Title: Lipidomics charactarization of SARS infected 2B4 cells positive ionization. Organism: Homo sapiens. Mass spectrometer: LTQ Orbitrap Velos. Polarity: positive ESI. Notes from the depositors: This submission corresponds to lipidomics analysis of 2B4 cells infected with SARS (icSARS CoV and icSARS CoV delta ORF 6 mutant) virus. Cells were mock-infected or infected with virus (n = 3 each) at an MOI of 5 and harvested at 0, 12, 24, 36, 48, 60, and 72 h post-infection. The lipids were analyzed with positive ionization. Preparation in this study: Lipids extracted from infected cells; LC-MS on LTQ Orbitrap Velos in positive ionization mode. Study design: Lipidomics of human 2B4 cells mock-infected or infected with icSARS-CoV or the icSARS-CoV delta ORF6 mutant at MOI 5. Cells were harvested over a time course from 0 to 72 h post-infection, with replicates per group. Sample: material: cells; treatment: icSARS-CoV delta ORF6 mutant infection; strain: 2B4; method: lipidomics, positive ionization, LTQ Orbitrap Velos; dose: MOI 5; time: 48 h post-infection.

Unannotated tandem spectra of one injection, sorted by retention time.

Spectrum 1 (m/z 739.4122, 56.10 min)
strong (>30%): 365.3524 722.3104
medium (5-30%): 339.9657 347.3359
weak (<5%): 378.3506

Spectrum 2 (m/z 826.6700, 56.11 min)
strong (>30%): 184.0226 685.6542
medium (5-30%): 627.5892 766.6412 767.6051
weak (<5%): 184.8943 504.3406 826.6807

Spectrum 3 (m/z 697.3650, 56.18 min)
strong (>30%): 311.2680 323.2811 679.6525 680.4354
medium (5-30%): 305.3256 312.2276 340.0238 573.5892 599.6149 641.5358 678.6406
weak (<5%): 551.6294

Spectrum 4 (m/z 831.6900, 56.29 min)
strong (>30%): 184.0188
medium (5-30%): 184.9934 669.7159 705.5687 772.5886 787.6580 788.6321 813.7544
weak (<5%): 185.9998

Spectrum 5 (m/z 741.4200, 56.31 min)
strong (>30%): 294.2701 365.3495 366.3525 367.3600 600.6483 681.5288 682.5300 724.4247
medium (5-30%): 266.3011 295.3682 347.3401 348.4299 349.4313 723.4796

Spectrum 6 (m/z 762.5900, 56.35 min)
strong (>30%): 184.0359
medium (5-30%): 185.0286 186.0244 577.5773
weak (<5%): 621.6907

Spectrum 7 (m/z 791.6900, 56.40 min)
strong (>30%): 184.0066 606.5779
medium (5-30%): 185.0056 186.0042 605.6263 645.6654 650.6461 667.6464 732.6070 773.5356
weak (<5%): 748.6310 774.4026

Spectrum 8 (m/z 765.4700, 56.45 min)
strong (>30%): 389.4118 391.4221 407.4075 408.4540 409.4299 619.6584 640.6486 641.6566 748.5198
medium (5-30%): 184.0376 322.0382 323.9962 390.4158 747.8159

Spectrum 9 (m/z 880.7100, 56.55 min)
strong (>30%): 184.0033 863.5629
medium (5-30%): 185.0089 186.0103 506.4799 837.7286 862.8824 880.7078
weak (<5%): 579.5430 593.5114 607.4696 749.6843 821.6575

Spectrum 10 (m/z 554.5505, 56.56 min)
strong (>30%): 270.2495 311.2749 554.5546
medium (5-30%): 283.2418 298.2881
weak (<5%): 537.4450

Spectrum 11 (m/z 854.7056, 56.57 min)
strong (>30%): 184.0123 794.6664 795.6449 836.7548
medium (5-30%): 185.0072 674.7855 713.6385 796.6520 811.6322 837.6057
weak (<5%): 581.5981 655.5914 692.7495 812.6413

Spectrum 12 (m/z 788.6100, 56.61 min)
strong (>30%): 184.0149 647.6498
medium (5-30%): 184.9528 603.5849

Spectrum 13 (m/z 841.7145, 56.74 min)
strong (>30%): 184.0584
medium (5-30%): 656.6337 717.6920 718.7234 781.6418 782.6202 823.7524
weak (<5%): 695.7046 700.6814 783.6169

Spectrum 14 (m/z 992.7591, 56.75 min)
strong (>30%): 668.7656 830.7470 975.0131
medium (5-30%): 650.9436 663.7999 792.3762 856.6394 907.7116 910.8989 975.9579
weak (<5%): 886.2600 921.7676 934.7028 957.6933

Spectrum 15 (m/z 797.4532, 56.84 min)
strong (>30%): 423.4274 780.3943
medium (5-30%): 183.9959 459.2473 737.5931 738.5766
weak (<5%): 616.6400 656.6068 778.8494 781.0492

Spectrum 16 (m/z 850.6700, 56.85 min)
strong (>30%): 184.0733 850.6745
weak (<5%): 146.9818 645.6178 667.6008 791.5932

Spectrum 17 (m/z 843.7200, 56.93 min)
strong (>30%): 184.0080
medium (5-30%): 185.0016 186.1015 505.2172 718.6727 784.6453 824.8335 825.7806
weak (<5%): 459.2619 719.6493 783.6183 785.6117

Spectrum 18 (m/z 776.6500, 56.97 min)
strong (>30%): 184.0118
medium (5-30%): 184.9748 385.2436 390.2414 392.2665 591.5563 758.5714
weak (<5%): 185.9824 635.5916 652.6851 776.6565

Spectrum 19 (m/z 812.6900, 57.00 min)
strong (>30%): 184.0731 264.2683 265.2717
medium (5-30%): 207.9975 252.2681 253.2719 266.2749 282.2783 283.2822 631.6213 632.6239 634.6405
weak (<5%): 254.2749 620.6262

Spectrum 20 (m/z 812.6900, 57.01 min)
strong (>30%): 631.6812 632.6724 650.6714
medium (5-30%): 620.6713 627.5775 630.6889 633.7109 634.7040 648.6826 649.6813 753.6074
weak (<5%): 184.0238 264.2100 619.6740

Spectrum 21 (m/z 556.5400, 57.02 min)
strong (>30%): 270.2790 271.2824 272.2850 284.2664 299.3137 311.2933 312.2976 313.3005
medium (5-30%): 133.0856 244.1698 283.2620 285.2697 298.3109 300.3160

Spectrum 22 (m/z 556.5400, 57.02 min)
strong (>30%): 270.3066 271.2361 312.2764 313.2805 539.4254
medium (5-30%): 272.2601 283.2958 284.2357 285.2263 298.2557 299.2929 300.3734 311.2676 538.5161

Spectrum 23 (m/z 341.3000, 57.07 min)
strong (>30%): 267.2450 285.2610
medium (5-30%): 83.1090 95.1078 97.0869 109.0877 111.1017 123.1011 137.1012 248.2287 249.2284 265.2254 266.2337 323.2716

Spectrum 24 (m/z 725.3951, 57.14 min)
strong (>30%): 351.3333 364.2578 365.2654 708.3732
medium (5-30%): 333.2924 339.9896 361.2567 362.2692 666.5098 669.5399 682.5964 707.5006
weak (<5%): 627.5711 681.5401

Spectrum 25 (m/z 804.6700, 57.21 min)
strong (>30%): 184.0259
medium (5-30%): 185.0244 186.0356 680.6816
weak (<5%): 605.5722 663.6565 804.6641

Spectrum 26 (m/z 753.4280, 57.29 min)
strong (>30%): 361.3333 379.3572 392.2868 393.3018 735.7748
medium (5-30%): 339.9925 362.2694 364.2637 612.5983 628.6431 709.5584 710.5715 734.6287 736.4663

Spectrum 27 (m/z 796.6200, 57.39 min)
strong (>30%): 184.0054 655.5767 737.5762
medium (5-30%): 523.5086 537.5114 551.5278 616.6297 736.5758 778.5821
weak (<5%): 184.9807 613.5601 630.6404 634.6230 753.6214

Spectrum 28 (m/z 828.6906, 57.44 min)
strong (>30%): 687.6639
medium (5-30%): 184.0293 810.7354
weak (<5%): 688.3246

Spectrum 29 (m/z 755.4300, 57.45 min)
strong (>30%): 379.3672 380.4018 738.2966
medium (5-30%): 339.9644 340.9256 341.9991 361.4243 362.4169 363.3626 392.3512 393.3923 614.6773 696.6129
weak (<5%): 631.8206

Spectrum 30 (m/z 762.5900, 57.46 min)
strong (>30%): 184.0228
medium (5-30%): 184.9988 186.0126 577.5570 621.6462

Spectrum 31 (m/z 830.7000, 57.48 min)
strong (>30%): 184.0125 689.6698
medium (5-30%): 184.9940 687.6906 688.7080 787.6022
weak (<5%): 690.3127 771.5591

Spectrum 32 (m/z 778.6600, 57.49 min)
strong (>30%): 184.0193 392.2945 654.6690
medium (5-30%): 185.0173 186.0278 387.2724 637.6141 760.5992 778.6593
weak (<5%): 390.2872 393.3173 418.2823 630.7077

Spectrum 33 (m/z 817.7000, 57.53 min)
strong (>30%): 184.0287
medium (5-30%): 185.0199 186.0248 693.6730 798.7687 799.7689
weak (<5%): 758.6723

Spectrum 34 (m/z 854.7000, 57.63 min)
strong (>30%): 184.0278
medium (5-30%): 185.0020 713.6864 794.6656 795.6631 796.7287

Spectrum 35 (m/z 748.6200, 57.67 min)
strong (>30%): 183.9964
medium (5-30%): 184.9378 364.2382 385.2535 607.5639 730.5245

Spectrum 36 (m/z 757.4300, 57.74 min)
strong (>30%): 363.4023 380.3839 381.3835 697.4971 698.5377 740.4451
medium (5-30%): 184.0366 341.9601 362.3853 379.3929 382.4382 383.3986 713.5892 739.7126

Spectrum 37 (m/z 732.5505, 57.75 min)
strong (>30%): 184.0157 392.2924
medium (5-30%): 341.2774 364.2470 393.3214 420.3217 591.6053 714.5798
weak (<5%): 369.3405

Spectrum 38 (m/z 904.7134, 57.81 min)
strong (>30%): 184.0032
medium (5-30%): 184.7797 592.5435 763.7109 768.6257 819.5439 845.7169 887.7432
weak (<5%): 605.6896 822.6433

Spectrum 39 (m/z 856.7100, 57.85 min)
strong (>30%): 183.9973 694.6891 797.6577
medium (5-30%): 184.9850 715.6320 769.5005 796.6271 813.5486
weak (<5%): 186.0063 695.3709 770.5708 798.7336 838.7572

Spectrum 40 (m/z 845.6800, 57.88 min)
strong (>30%): 184.0169
medium (5-30%): 184.9751 660.6473 785.6204 786.6464 787.5856 827.7421
weak (<5%): 505.3303 506.3241 507.2852 719.5611 760.2316 827.0226

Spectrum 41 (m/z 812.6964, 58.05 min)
strong (>30%): 184.0731
medium (5-30%): 207.9978 264.2682 278.8596 303.0634 341.3042 673.5012 715.3911 782.0800
weak (<5%): 141.9686 168.8040 272.2349 399.3726 805.9609

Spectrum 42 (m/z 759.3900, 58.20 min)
strong (>30%): 184.0111
medium (5-30%): 184.9812 364.2673 367.3041 392.2795 393.2857 420.3114 421.3325 605.5819 741.7178
weak (<5%): 339.2825 365.2730 368.3243 740.6669

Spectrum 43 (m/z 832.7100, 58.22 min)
strong (>30%): 355.0703 669.7384 670.7365
medium (5-30%): 281.0447 356.0462 668.7333
weak (<5%): 429.1034 503.1177 814.9477

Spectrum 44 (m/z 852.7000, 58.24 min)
strong (>30%): 184.0733 852.6898
medium (5-30%): 425.3987 711.6288
weak (<5%): 95.0856 203.1794

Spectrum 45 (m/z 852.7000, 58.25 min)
strong (>30%): 711.6879
weak (<5%): 184.0393 712.3404

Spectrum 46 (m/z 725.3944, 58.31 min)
strong (>30%): 351.3141 364.2289 365.2222 666.5178 707.8091 708.4807
medium (5-30%): 333.3074 339.9599 361.2255 362.3286 601.5126 627.5590 682.5188 706.8883

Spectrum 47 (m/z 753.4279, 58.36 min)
strong (>30%): 361.3466 379.3758 736.2839
medium (5-30%): 339.9903
weak (<5%): 392.3140

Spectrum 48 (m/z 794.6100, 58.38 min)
strong (>30%): 264.2264 614.6409
medium (5-30%): 184.0079 292.2682 523.5016 616.6850 632.6595 653.5861 735.5785
weak (<5%): 602.7316 615.3846

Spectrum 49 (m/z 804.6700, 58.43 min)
strong (>30%): 184.0264 663.6786
medium (5-30%): 185.0056 605.5849 661.7491 662.6950 786.7028
weak (<5%): 186.0247 420.3091 680.6956 745.6096

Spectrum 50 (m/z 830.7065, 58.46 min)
strong (>30%): 184.0731 650.6443
medium (5-30%): 185.0766 186.0771 266.2851 284.2945
weak (<5%): 384.3858 632.6280

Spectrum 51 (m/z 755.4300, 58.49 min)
strong (>30%): 361.4326 363.3499 379.4607 380.4489 381.4484 737.6953 738.4774
medium (5-30%): 340.0917 342.0555 362.3986 393.3312 614.7591 695.3415 696.5056

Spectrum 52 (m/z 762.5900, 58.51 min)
strong (>30%): 184.0175
medium (5-30%): 184.9935 186.0235 577.5403
weak (<5%): 621.6451

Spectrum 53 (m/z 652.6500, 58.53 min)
strong (>30%): 633.7679 634.6779
weak (<5%): 284.3286 285.3278 633.1139 635.4615

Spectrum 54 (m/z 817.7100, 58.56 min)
strong (>30%): 184.0271
medium (5-30%): 185.0253 186.0217 798.7580 799.7539

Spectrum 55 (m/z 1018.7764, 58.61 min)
strong (>30%): 821.0335 933.7336 1000.8560
medium (5-30%): 360.7071 380.2868 393.7253 412.4364 676.6902 754.6127 835.4019 838.9689 866.9468 959.7935 983.5704

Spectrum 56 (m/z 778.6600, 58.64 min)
strong (>30%): 184.0733 654.6154
medium (5-30%): 146.9818 185.0770 186.0779

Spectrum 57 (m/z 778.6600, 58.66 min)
strong (>30%): 654.6639
medium (5-30%): 184.0084 184.9807 387.2900 392.2719 637.5829 655.7058 743.6208 760.6094
weak (<5%): 186.0005

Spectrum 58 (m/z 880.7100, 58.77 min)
strong (>30%): 184.0036
medium (5-30%): 184.9969 739.7247 798.6928 821.6495 863.3740
weak (<5%): 579.6587 592.5400 607.6647 793.4558

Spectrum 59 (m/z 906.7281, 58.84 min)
strong (>30%): 183.9987
medium (5-30%): 311.3467 592.5037 723.8177 770.7220 824.8109 838.8630 847.6355 888.8108 889.7983
weak (<5%): 283.2575 635.6304 646.5489 765.8498

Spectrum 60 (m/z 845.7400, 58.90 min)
strong (>30%): 184.0040
medium (5-30%): 185.0135 660.6764 786.6977 827.7786
weak (<5%): 185.9846 719.5690 785.7293 787.6263 826.7767

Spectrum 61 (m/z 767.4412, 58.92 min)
strong (>30%): 184.0004 375.3656 393.3763 626.5560 707.5162
medium (5-30%): 340.0366 620.6175 625.5544 642.6490 643.6718 708.5225 723.5352 749.8641 750.4933

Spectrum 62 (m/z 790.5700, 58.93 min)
strong (>30%): 184.0209 605.5826
medium (5-30%): 185.0218 649.5687 731.5679
weak (<5%): 606.2648 747.5409 772.6523

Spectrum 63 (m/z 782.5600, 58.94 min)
strong (>30%): 146.9817 184.0732
medium (5-30%): 577.5186 599.5008 657.6335

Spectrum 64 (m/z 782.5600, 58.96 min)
strong (>30%): 723.5197
medium (5-30%): 183.9934 599.5457 657.6627 658.6662
weak (<5%): 509.5522 523.5067 537.5345 641.5778 724.4778

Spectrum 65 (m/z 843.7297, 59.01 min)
strong (>30%): 184.0383
medium (5-30%): 702.7022 783.6835 825.7790
weak (<5%): 784.7568

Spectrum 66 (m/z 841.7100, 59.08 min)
strong (>30%): 146.9816 184.0732 657.6340 658.6377 781.6263 782.6296
medium (5-30%): 635.6537 636.6585 656.6313

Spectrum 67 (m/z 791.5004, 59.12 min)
strong (>30%): 184.0141 418.4307 435.4446 436.4568 651.5976
medium (5-30%): 321.9800 417.4293 521.4493 607.5909 733.6282 774.7626 775.5290
weak (<5%): 437.1544 668.6765

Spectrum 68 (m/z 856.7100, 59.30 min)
strong (>30%): 184.0048 796.6577 797.6446
medium (5-30%): 184.9948 694.6996 715.6959 769.5077 798.5870 856.7021
weak (<5%): 813.6996 838.7610

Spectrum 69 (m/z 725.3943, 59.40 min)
strong (>30%): 351.3707 362.2829 364.2732 365.2852 666.5430 707.7676 708.4734
medium (5-30%): 333.3727 339.9876 361.2820 601.6304 627.6038 682.5200 706.9153

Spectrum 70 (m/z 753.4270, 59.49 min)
strong (>30%): 361.3461 379.3651
medium (5-30%): 339.9767 362.2671 392.2686 393.2883 735.8502 736.4785
weak (<5%): 390.4077 612.6343 697.6156 709.6403 734.8590

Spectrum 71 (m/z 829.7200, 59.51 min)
strong (>30%): 184.0516
medium (5-30%): 688.6887 811.7812
weak (<5%): 185.0334

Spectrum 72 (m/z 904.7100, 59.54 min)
strong (>30%): 184.0275
medium (5-30%): 605.7014 721.7720 768.7169 845.7831 886.8599 887.8292
weak (<5%): 283.2672 594.6323 603.6547 819.7214 822.7392

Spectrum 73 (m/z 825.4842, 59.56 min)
strong (>30%): 451.4627 808.5162
medium (5-30%): 765.6383 766.6484 807.8763
weak (<5%): 184.0235 452.0654 551.5480

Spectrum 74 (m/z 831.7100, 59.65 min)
strong (>30%): 184.0185
medium (5-30%): 185.0088 669.7203 705.5325 813.7974
weak (<5%): 812.7517

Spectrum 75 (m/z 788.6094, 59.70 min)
strong (>30%): 184.0123 647.6813
medium (5-30%): 184.9615 392.2833 393.3012 394.2928 603.5829 770.6873
weak (<5%): 396.3624 397.3643 448.3323 449.3483

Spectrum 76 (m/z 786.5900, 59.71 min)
strong (>30%): 184.0239 392.2957 395.3939 448.3898
medium (5-30%): 339.2927 364.2793 420.3407 474.4127 768.7013
weak (<5%): 367.3416 390.3255 392.9291 423.3978 645.6627

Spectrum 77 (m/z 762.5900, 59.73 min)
strong (>30%): 184.0083
medium (5-30%): 184.9962 186.0238 577.5410

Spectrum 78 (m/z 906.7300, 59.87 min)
strong (>30%): 184.0270
medium (5-30%): 184.9636 355.0521 429.0822 765.7285 770.7753 821.6108 824.7226 846.9346 847.8112 888.8635 889.6815
weak (<5%): 311.3140 838.6860

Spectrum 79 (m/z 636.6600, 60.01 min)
strong (>30%): 617.7189 618.6935
medium (5-30%): 268.2933 269.2846 270.2807 286.3046 287.2752
weak (<5%): 367.3697

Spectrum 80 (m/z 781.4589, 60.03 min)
strong (>30%): 389.4131 407.3906
medium (5-30%): 340.0053 656.7677 657.6696 764.4495
weak (<5%): 721.6000 763.4822

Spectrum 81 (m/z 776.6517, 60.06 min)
strong (>30%): 184.0055
medium (5-30%): 385.2691 390.2521 392.2680 591.5854 635.6368
weak (<5%): 184.9839 758.5231

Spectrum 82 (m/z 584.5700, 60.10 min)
strong (>30%): 298.2956 299.3181 300.3214 311.2982 312.2970 313.2942 567.4897
medium (5-30%): 244.1362 548.6703 566.5679
weak (<5%): 283.3140 314.3414 549.6486

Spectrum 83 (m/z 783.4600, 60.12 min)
strong (>30%): 389.4199 407.4091 408.3964 409.3875 723.5979 724.5352 766.3573
medium (5-30%): 184.0399 340.0290 341.9051 390.4668 391.4819 599.5862 600.6212

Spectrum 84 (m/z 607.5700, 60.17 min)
strong (>30%): 267.2162 551.3719
medium (5-30%): 137.0690 151.0804 239.2082 249.2160 265.3157 266.2397 295.3335 323.3318 495.2708 588.6661 589.5988
weak (<5%): 325.3668

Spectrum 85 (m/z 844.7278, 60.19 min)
strong (>30%): 184.0050 682.7284
medium (5-30%): 659.6508 785.5984 826.7806
weak (<5%): 184.9670 505.2675 506.3204 665.7277 786.6163 827.7361

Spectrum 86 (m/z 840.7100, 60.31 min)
strong (>30%): 146.9817 184.0732 292.2996 293.3027 656.6302 657.6339 781.6263
medium (5-30%): 280.3000 281.3026 294.3061 635.6525 660.6571 662.6697 780.6223

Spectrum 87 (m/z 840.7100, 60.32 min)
strong (>30%): 659.7347 660.7233 780.6810 781.6915
medium (5-30%): 655.6322 658.7227 677.7324 678.7271 782.6510 822.7933
weak (<5%): 657.6866 661.7075 662.7093

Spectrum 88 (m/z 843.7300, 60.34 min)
strong (>30%): 184.0246
medium (5-30%): 459.2787 505.2883 689.7734 702.6932 719.6887 783.6967 784.6343 785.5893 825.7402 826.5784 843.7180
weak (<5%): 184.9803 720.7654

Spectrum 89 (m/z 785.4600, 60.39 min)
strong (>30%): 184.0373 409.4392 725.4981 726.4680
medium (5-30%): 342.1096 390.4081 393.4408 407.4824 408.4636 411.4901 698.5583 741.7491 767.9709 768.5937

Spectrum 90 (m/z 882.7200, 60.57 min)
strong (>30%): 184.0398
medium (5-30%): 185.0113 622.5559 741.7502 795.5036 823.7727 864.6436
weak (<5%): 186.0716 283.0298 287.0683 623.5311 797.6915 822.8546 847.5192

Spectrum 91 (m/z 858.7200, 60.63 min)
strong (>30%): 184.0134
medium (5-30%): 184.9960 696.7466 717.7132
weak (<5%): 186.0569 282.9822 673.6829 771.6452 799.5828 815.6972
